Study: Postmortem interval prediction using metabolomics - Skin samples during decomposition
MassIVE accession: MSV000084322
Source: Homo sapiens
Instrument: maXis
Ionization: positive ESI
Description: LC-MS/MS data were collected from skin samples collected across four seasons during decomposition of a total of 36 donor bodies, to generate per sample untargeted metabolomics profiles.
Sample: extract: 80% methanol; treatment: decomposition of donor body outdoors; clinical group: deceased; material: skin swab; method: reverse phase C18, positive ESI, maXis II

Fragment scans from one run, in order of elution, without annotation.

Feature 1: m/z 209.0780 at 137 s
209.0769 | 100
193.0855 | 4
191.0905 | 6
181.0392 | 3
163.0736 | 3
151.0317 | 5
149.0552 | 14
128.0780 | 4
107.0420 | 4
105.0290 | 10

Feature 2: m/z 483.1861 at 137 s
483.1837 | 100
481.1665 | 45
439.2887 | 5
351.1446 | 6
337.0974 | 16
267.1237 | 13
262.1106 | 5
224.0961 | 7
203.0391 | 5
153.1267 | 5

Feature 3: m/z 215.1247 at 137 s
215.1262 | 100
199.0842 | 8
198.1409 | 6
198.1086 | 7
197.0588 | 11
181.0735 | 10
178.1021 | 6
149.9791 | 6
139.0756 | 12
135.1159 | 6

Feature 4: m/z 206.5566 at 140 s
189.1297 | 56
189.0910 | 58
160.9826 | 70
151.1055 | 61
123.1235 | 98
123.1031 | 46
123.0803 | 63
109.1072 | 100
106.0385 | 75
105.0342 | 61

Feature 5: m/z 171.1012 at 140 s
171.0984 | 100
153.0930 | 18
153.0761 | 23
126.9838 | 14
125.9919 | 20
113.0547 | 19
111.0869 | 7
97.1057 | 23
97.0665 | 6
91.0530 | 16

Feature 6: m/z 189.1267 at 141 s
175.1034 | 88
156.0926 | 71
149.0511 | 73
147.1161 | 83
147.0705 | 74
131.0870 | 100
129.0759 | 69
124.0809 | 60
121.9673 | 95
111.0700 | 87

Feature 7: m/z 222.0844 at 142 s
209.1497 | 71
205.1100 | 85
205.0718 | 67
186.9631 | 72
179.1102 | 68
159.0432 | 100
127.0798 | 54
109.1015 | 49
106.0396 | 78
99.0802 | 55

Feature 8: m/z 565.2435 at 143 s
563.1464 | 6
435.1254 | 5
366.1431 | 5
365.1361 | 9
338.1030 | 9
337.1059 | 83
325.1599 | 7
252.1250 | 12
251.1251 | 100
167.0714 | 5

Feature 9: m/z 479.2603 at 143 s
301.1003 | 48
269.1345 | 39
267.1288 | 73
266.1400 | 41
263.0953 | 39
261.1083 | 80
251.1241 | 100
241.1365 | 49
233.0824 | 42
151.0390 | 45

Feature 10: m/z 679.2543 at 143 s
367.1331 | 3
367.1085 | 3
366.1345 | 28
366.0801 | 6
365.1373 | 100
351.1312 | 3
338.1033 | 17
337.1053 | 53
297.1345 | 3
291.0792 | 7

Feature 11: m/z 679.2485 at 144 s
409.1513 | 6
367.1327 | 4
366.1408 | 24
365.1361 | 100
340.0578 | 4
339.1797 | 4
338.1058 | 11
337.1053 | 60
295.1076 | 4
293.0952 | 3

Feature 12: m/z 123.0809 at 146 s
123.0845 | 100
105.0717 | 22
96.0773 | 19
95.0880 | 21
81.0701 | 20

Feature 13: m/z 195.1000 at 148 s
195.0983 | 100
189.0262 | 3
177.1224 | 5
139.9641 | 1
136.0776 | 6
120.0814 | 6
95.0828 | 5

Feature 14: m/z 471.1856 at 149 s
471.1870 | 61
469.2492 | 19
469.2103 | 29
284.1299 | 18
283.1522 | 31
283.1185 | 28
261.1110 | 100
234.0854 | 19
233.0816 | 30
89.0652 | 16

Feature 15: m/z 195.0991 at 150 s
195.0977 | 100
179.0041 | 8
178.1720 | 9
177.0900 | 27
166.0973 | 9
136.0825 | 4
135.1151 | 15
106.0763 | 7
105.0777 | 8
89.0789 | 9

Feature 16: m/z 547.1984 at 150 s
545.2621 | 25
387.1375 | 4
365.1380 | 5
338.1075 | 15
337.1020 | 100
337.0445 | 8
283.1621 | 4
249.1212 | 4
235.0892 | 4
233.0816 | 20

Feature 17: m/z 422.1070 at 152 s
422.1092 | 100
405.2371 | 21
327.0542 | 23
281.1023 | 22
279.1342 | 27
268.1025 | 21
233.0795 | 34
205.0377 | 20
124.0449 | 20
111.0886 | 25

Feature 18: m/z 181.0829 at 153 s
181.0818 | 100
165.0887 | 14
164.0659 | 5
163.0602 | 5
139.0754 | 5
135.0686 | 5
131.9544 | 6
108.0992 | 7
95.0856 | 6
91.0474 | 6

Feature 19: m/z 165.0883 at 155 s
165.0868 | 100
147.0494 | 7
147.0240 | 12
143.9939 | 6
133.0686 | 7
109.1030 | 8
105.0349 | 32
92.0602 | 9
84.9621 | 10

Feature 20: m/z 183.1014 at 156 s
183.0988 | 100
168.0619 | 8
167.1904 | 12
167.0111 | 6
165.0804 | 15
165.0393 | 7
159.9655 | 16
137.0965 | 7
125.0530 | 9

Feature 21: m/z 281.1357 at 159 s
281.1321 | 100
279.1584 | 10
279.0202 | 7
265.1456 | 20
263.1340 | 18
249.0645 | 23
231.0466 | 21
213.0426 | 16
175.0916 | 24
167.1509 | 7

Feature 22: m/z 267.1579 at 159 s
267.1554 | 100
251.1221 | 4
250.1456 | 5
249.1117 | 43
249.0647 | 5
175.1372 | 5
174.0754 | 4
161.0974 | 5
159.0279 | 4
83.0899 | 4

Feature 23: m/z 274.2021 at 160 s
274.2012 | 100
249.0659 | 10
239.1265 | 12
215.1250 | 80
215.0910 | 10
211.1412 | 9
129.0541 | 10
125.0970 | 14
101.0993 | 9
95.0880 | 12

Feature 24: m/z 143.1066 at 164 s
143.1086 | 100
137.9813 | 6
125.0980 | 82
115.0988 | 9
107.0843 | 13
107.0657 | 5
99.9424 | 8
97.9945 | 7
97.0968 | 25
83.0804 | 3

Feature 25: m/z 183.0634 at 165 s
183.0613 | 100
165.0784 | 7
165.0374 | 4
159.9676 | 4
159.0480 | 4
140.0240 | 4
137.0992 | 5
123.0779 | 5
123.0376 | 4
109.0631 | 4

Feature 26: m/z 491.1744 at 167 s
293.1048 | 17
282.1413 | 20
281.1339 | 54
275.0859 | 22
267.1579 | 40
251.0910 | 20
249.0667 | 21
185.0814 | 100
181.0473 | 31
145.0491 | 26

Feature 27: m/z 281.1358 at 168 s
281.1370 | 100
265.2466 | 9
265.1422 | 8
263.1266 | 5
263.0739 | 7
247.2347 | 7
225.1018 | 6
183.0964 | 6
166.0981 | 6
165.0846 | 7

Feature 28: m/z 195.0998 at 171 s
195.0987 | 100
190.9530 | 9
177.1747 | 9
177.0746 | 16
150.1028 | 10
133.1043 | 10
133.0761 | 9
120.0843 | 9
98.0314 | 8
95.0805 | 9

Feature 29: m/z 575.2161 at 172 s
366.1409 | 35
365.1371 | 100
365.0881 | 15
338.1016 | 15
337.0985 | 63
262.1071 | 10
261.1156 | 19
261.0683 | 12
249.1138 | 12
233.0762 | 21

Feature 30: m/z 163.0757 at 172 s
163.0730 | 100
147.1185 | 10
145.0684 | 6
131.0516 | 12
118.0648 | 13
107.0439 | 20
105.0636 | 4
105.0354 | 67
105.0186 | 24

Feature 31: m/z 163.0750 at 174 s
163.0730 | 100
131.0429 | 13
130.0533 | 10
127.0690 | 9
117.0667 | 10
106.0368 | 11
105.0364 | 44
105.0090 | 10

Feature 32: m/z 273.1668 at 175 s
273.1670 | 100
255.1313 | 11
240.1339 | 8
239.1184 | 8
187.1117 | 11
175.0946 | 12
151.0675 | 9
149.0657 | 11
131.0857 | 10
113.0767 | 10

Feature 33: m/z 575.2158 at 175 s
575.2203 | 80
366.1284 | 32
366.0836 | 21
365.1340 | 86
337.1024 | 100
337.0525 | 18
267.1450 | 22
261.0966 | 28
233.0836 | 21
167.0751 | 18

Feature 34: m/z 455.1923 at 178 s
455.1959 | 35
453.2095 | 35
353.1577 | 27
293.1309 | 43
271.0768 | 27
268.1405 | 29
267.1494 | 100
232.0658 | 27
185.1196 | 27
127.0336 | 50

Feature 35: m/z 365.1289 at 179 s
365.1331 | 100
363.1754 | 6
328.1607 | 5
327.1581 | 14
295.1303 | 9
203.1016 | 5
167.0654 | 7
163.0744 | 12
138.0620 | 7
137.0600 | 18

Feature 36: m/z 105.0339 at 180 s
105.4294 | 2
105.1959 | 3
105.0673 | 12
105.0333 | 100
104.8351 | 6
104.5729 | 6

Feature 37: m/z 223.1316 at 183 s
223.1314 | 100
214.1010 | 16
207.1406 | 13
205.1275 | 25
189.0555 | 13
187.1011 | 21
150.9541 | 11
139.1158 | 11
137.0648 | 12
109.0301 | 12

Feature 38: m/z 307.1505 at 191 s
307.1526 | 100
305.1430 | 3
291.1949 | 4
289.1904 | 3
271.1736 | 3
247.1380 | 4
179.0587 | 3
155.1017 | 3
149.1033 | 3
77.0192 | 3

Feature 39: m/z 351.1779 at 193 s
351.1805 | 100
349.2064 | 13
349.1678 | 18
349.1033 | 5
333.1453 | 5
331.1338 | 5
295.1547 | 5
271.1239 | 5
207.0703 | 7
189.1310 | 5

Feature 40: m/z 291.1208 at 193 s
291.1168 | 100
275.1559 | 26
265.1257 | 16
245.1254 | 20
233.1175 | 21
227.1393 | 15
147.1104 | 18
143.1143 | 17
127.1107 | 16
119.0867 | 20

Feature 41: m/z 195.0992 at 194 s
195.0980 | 100
190.9838 | 8
179.0776 | 8
168.1297 | 7
153.0952 | 10
149.0832 | 11
143.0026 | 8
136.0855 | 8
123.1081 | 10
101.0639 | 8

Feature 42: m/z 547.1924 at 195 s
338.1093 | 22
337.1568 | 3
337.1038 | 100
337.0326 | 4
336.1905 | 3
335.1851 | 8
234.0764 | 2
233.0799 | 18

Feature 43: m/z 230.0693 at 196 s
230.0701 | 61
215.0230 | 54
212.0999 | 34
212.0568 | 18
197.0043 | 22
160.9901 | 17
150.0552 | 23
149.0583 | 33
106.0391 | 16
105.0341 | 100

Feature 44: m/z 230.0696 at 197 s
230.0702 | 48
215.0216 | 68
212.0972 | 26
197.0123 | 42
181.0408 | 12
179.0025 | 21
160.9928 | 30
150.0657 | 36
149.0601 | 23
105.0343 | 100

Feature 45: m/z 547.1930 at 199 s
339.1126 | 4
338.1056 | 17
337.1610 | 4
337.1036 | 100
337.0045 | 2
335.1851 | 2
335.1428 | 3
234.0772 | 2
233.0786 | 12
181.0471 | 3

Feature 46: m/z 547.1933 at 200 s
339.1161 | 3
338.1066 | 21
337.1024 | 100
335.1890 | 4
335.1463 | 3
234.0919 | 2
233.0751 | 15

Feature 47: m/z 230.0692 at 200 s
216.0165 | 33
215.0283 | 59
212.0932 | 49
177.0484 | 34
169.0527 | 36
151.1188 | 35
150.0566 | 50
122.1024 | 43
106.0447 | 46
105.0381 | 100

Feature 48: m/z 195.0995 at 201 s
195.0968 | 100
179.1081 | 7
177.1302 | 9
167.0345 | 7
159.1159 | 5
159.0963 | 6
148.1192 | 5
136.1190 | 5
133.0871 | 5
99.0454 | 6

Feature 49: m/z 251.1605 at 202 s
234.1686 | 59
233.1457 | 65
209.0876 | 63
204.1245 | 57
193.1154 | 100
193.0753 | 67
167.1423 | 49
135.0401 | 69
88.1141 | 60
85.0618 | 50

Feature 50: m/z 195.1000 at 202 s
195.0975 | 100
179.0347 | 7
177.1249 | 7
174.9952 | 10
161.0525 | 10
159.1180 | 9
153.9521 | 7
119.0868 | 11
107.0688 | 8
97.0595 | 7

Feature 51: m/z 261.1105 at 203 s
243.1608 | 100
229.0825 | 30
227.1248 | 31
225.1463 | 39
187.0619 | 30
181.0532 | 36
165.0539 | 30
145.1049 | 36
105.0319 | 40
81.0635 | 32

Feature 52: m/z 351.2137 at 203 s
351.2156 | 100
349.1927 | 9
349.1624 | 14
333.2068 | 5
282.0933 | 4
235.1008 | 8
148.9890 | 3
120.0882 | 3
107.0859 | 5
98.0594 | 3

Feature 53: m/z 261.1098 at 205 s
261.1125 | 100
245.2307 | 4
243.1784 | 4
243.1198 | 4
231.0585 | 3
225.1476 | 4
209.1377 | 4
168.1407 | 3
149.1128 | 4
111.1155 | 4

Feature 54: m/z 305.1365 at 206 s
305.1362 | 100
285.1629 | 3
284.0489 | 3
278.1961 | 3
267.1188 | 3
166.1633 | 3
166.0198 | 4
165.0621 | 4
163.0534 | 4
137.1023 | 4

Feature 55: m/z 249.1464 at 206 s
249.1449 | 100
232.1308 | 9
228.0451 | 11
218.0360 | 6
213.1402 | 16
178.0630 | 6
158.1042 | 10
123.0849 | 6
105.0348 | 8
95.0463 | 8

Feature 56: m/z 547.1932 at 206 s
365.1354 | 5
338.1093 | 23
337.1034 | 100
336.9954 | 2
335.1724 | 4
281.0936 | 3
277.0977 | 3
235.1266 | 2
233.0770 | 16
181.0461 | 5

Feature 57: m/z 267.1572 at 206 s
267.1555 | 100
251.1805 | 5
247.2558 | 4
247.1128 | 5
209.1184 | 9
175.1079 | 5
173.1309 | 5
160.9946 | 6
159.0784 | 4
105.0322 | 7

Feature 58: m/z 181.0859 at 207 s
165.0879 | 15
163.0716 | 26
140.9215 | 17
123.0753 | 7
123.0469 | 36
106.0336 | 5
105.0334 | 100
104.9996 | 19
95.0876 | 15
95.0544 | 14

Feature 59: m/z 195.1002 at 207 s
195.0991 | 100
190.9851 | 8
177.1463 | 11
177.1182 | 17
135.0735 | 12
121.0126 | 10
109.0637 | 13
106.0404 | 5
105.0369 | 38
95.0898 | 15

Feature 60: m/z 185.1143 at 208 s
185.1143 | 100
179.0220 | 7
178.9855 | 6
173.0485 | 6
166.1296 | 6
166.0952 | 6
163.1168 | 5
163.0594 | 7
107.0863 | 2
96.0538 | 2
